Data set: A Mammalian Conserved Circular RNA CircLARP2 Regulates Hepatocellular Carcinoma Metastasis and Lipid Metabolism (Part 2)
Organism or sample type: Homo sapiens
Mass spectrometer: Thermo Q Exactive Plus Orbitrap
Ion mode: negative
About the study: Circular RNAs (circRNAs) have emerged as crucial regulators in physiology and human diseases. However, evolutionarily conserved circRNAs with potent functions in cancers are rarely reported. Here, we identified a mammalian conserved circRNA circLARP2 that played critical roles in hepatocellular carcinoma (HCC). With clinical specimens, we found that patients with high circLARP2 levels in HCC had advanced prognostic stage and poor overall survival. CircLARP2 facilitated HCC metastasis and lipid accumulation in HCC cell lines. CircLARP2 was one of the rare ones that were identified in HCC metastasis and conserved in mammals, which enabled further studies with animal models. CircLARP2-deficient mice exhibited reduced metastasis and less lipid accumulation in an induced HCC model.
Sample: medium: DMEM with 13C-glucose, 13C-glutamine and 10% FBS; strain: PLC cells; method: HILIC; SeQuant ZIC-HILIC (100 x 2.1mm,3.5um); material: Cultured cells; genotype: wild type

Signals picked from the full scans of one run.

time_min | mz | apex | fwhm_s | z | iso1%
6.54 | 199.931 | 2.6e5 | 17 | - | -
6.54 | 444.891 | 2.3e5 | 16 | - | -
6.54 | 530.865 | 2.2e5 | 16 | - | -
6.54 | 566.900 | 2.2e5 | 14 | - | -
6.54 | 376.903 | 2.2e5 | 16 | - | -
6.54 | 182.900 | 2.0e5 | 16 | - | -
6.54 | 119.907 | 1.7e5 | 21 | - | -
6.55 | 601.318 | 1.7e5 | 13 | - | -
6.56 | 382.235 | 3.1e5 | 14 | - | -
6.56 | 324.877 | 2.1e5 | 17 | - | -
6.56 | 249.964 | 3.3e5 | 18 | - | -
6.56 | 510.292 | 1.9e5 | 10 | - | -
6.57 | 512.298 | 5.4e5 | 10 | 1 | 36
6.57 | 620.354 | 4.5e5 | 2 | 1 | 28
6.57 | 515.308 | 3.7e5 | 12 | - | -
6.57 | 555.377 | 3.4e5 | 2 | 1 | 23
6.57 | 118.927 | 2.6e5 | 4 | - | -
6.57 | 887.557 | 2.0e5 | 13 | - | -
6.58 | 158.978 | 1.9e5 | 3 | - | -
6.58 | 688.342 | 1.8e5 | 3 | 1 | 33
6.59 | 317.951 | 3.5e5 | 17 | - | -
6.59 | 281.248 | 1.6e5 | 4 | - | -
6.59 | 449.219 | 2.2e5 | 9 | - | -
6.60 | 373.236 | 6.7e5 | 2 | 1 | 24
6.60 | 441.223 | 3.2e5 | 2 | 1 | 26
6.60 | 509.211 | 1.8e5 | 2 | - | -
6.61 | 309.262 | 2.2e5 | 2 | - | -
6.61 | 240.929 | 3.6e5 | 17 | - | -
6.61 | 104.954 | 2.6e5 | 17 | - | -
6.63 | 303.200 | 1.9e5 | 11 | - | -
6.64 | 886.554 | 3.3e5 | 12 | - | -
6.64 | 467.239 | 2.6e5 | 2 | 1 | 39
6.65 | 399.251 | 3.3e5 | 2 | 1 | 33
6.65 | 408.273 | 1.8e5 | 2 | - | -
6.65 | 512.879 | 1.7e5 | 17 | - | -
6.66 | 340.285 | 7.4e5 | 2 | 1 | 25
6.66 | 342.292 | 3.6e5 | 2 | 1 | 17
6.66 | 354.333 | 2.4e5 | 2 | - | -
6.66 | 365.252 | 2.3e5 | 2 | 1 | 26
6.66 | 350.319 | 2.1e5 | 2 | - | -
6.66 | 352.326 | 2.8e5 | 3 | 1 | 32
6.67 | 673.319 | 2.3e5 | 2 | 1 | 44
6.67 | 485.385 | 1.7e5 | 3 | - | -
6.67 | 804.252 | 1.7e5 | 2 | - | -
6.67 | 668.277 | 5.0e5 | 2 | 1 | 38
6.67 | 736.264 | 2.3e5 | 2 | 1 | 39
6.68 | 481.371 | 1.0e6 | 3 | 1 | 21
6.68 | 477.358 | 9.3e5 | 2 | 1 | 50
6.68 | 600.289 | 9.1e5 | 3 | 1 | 27
6.68 | 483.378 | 5.7e5 | 2 | - | -
6.68 | 564.240 | 5.2e5 | 2 | 1 | 39
6.68 | 537.319 | 3.4e5 | 3 | - | -
6.68 | 293.249 | 2.7e5 | 2 | - | -
6.68 | 603.300 | 2.6e5 | 2 | 1 | 26
6.68 | 522.273 | 2.2e5 | 2 | - | -
6.68 | 547.352 | 2.1e5 | 2 | 1 | 28
6.68 | 567.249 | 1.6e5 | 2 | - | -
6.68 | 479.364 | 1.1e6 | 2 | 1 | 32
6.68 | 535.312 | 6.9e5 | 2 | 1 | 26
6.68 | 475.351 | 4.9e5 | 2 | - | -
6.68 | 476.355 | 3.6e5 | 3 | - | -
6.68 | 384.161 | 3.2e5 | 5 | - | -
6.68 | 473.344 | 2.5e5 | 3 | - | -
6.68 | 500.367 | 2.5e5 | 2 | - | -
6.68 | 618.248 | 1.9e5 | 2 | 1 | 43
6.68 | 549.359 | 1.7e5 | 3 | - | -
6.68 | 545.345 | 1.6e5 | 3 | 1 | 48
6.68 | 474.348 | 2.3e5 | 3 | - | -
6.69 | 499.364 | 7.2e5 | 2 | - | -
6.69 | 132.942 | 3.7e5 | 97 | - | -
6.69 | 386.359 | 3.3e5 | 2 | 1 | 17
6.69 | 405.159 | 2.7e5 | 4 | - | -
6.69 | 388.366 | 1.9e5 | 2 | - | -
6.70 | 372.311 | 8.8e5 | 2 | 1 | 32
6.70 | 156.981 | 6.3e5 | 4 | - | -
6.70 | 128.950 | 5.3e5 | 110 | - | -
6.70 | 113.926 | 4.2e5 | 3 | - | -
6.70 | 159.979 | 3.7e5 | 5 | - | -
6.70 | 160.974 | 3.2e5 | 4 | - | -
6.70 | 118.933 | 1.7e5 | 3 | - | -
6.70 | 114.934 | 9.0e5 | 4 | - | -
6.70 | 374.132 | 6.2e5 | 2 | 1 | 22
6.70 | 362.283 | 6.2e5 | 2 | 1 | 31
6.70 | 132.923 | 5.0e5 | 2 | - | -
6.70 | 197.049 | 3.3e5 | 2 | - | -
6.70 | 384.352 | 3.0e5 | 2 | 1 | 22
6.70 | 159.939 | 2.9e5 | 2 | - | -
6.70 | 569.433 | 2.6e5 | 3 | 1 | 42
6.70 | 195.033 | 2.5e5 | 3 | - | -
6.70 | 382.345 | 2.3e5 | 2 | 1 | 34
6.70 | 145.923 | 2.1e5 | 2 | - | -
6.70 | 403.248 | 2.1e5 | 2 | - | -
6.70 | 364.290 | 2.1e5 | 2 | - | -
6.70 | 606.436 | 2.1e5 | 3 | - | -
6.70 | 354.150 | 1.9e5 | 2 | - | -
6.70 | 621.427 | 1.7e5 | 2 | - | -
6.70 | 174.951 | 1.6e5 | 2 | - | -
6.70 | 368.199 | 1.6e5 | 3 | - | -
6.70 | 376.330 | 1.6e5 | 2 | - | -
6.71 | 442.166 | 2.5e5 | 3 | 1 | 26
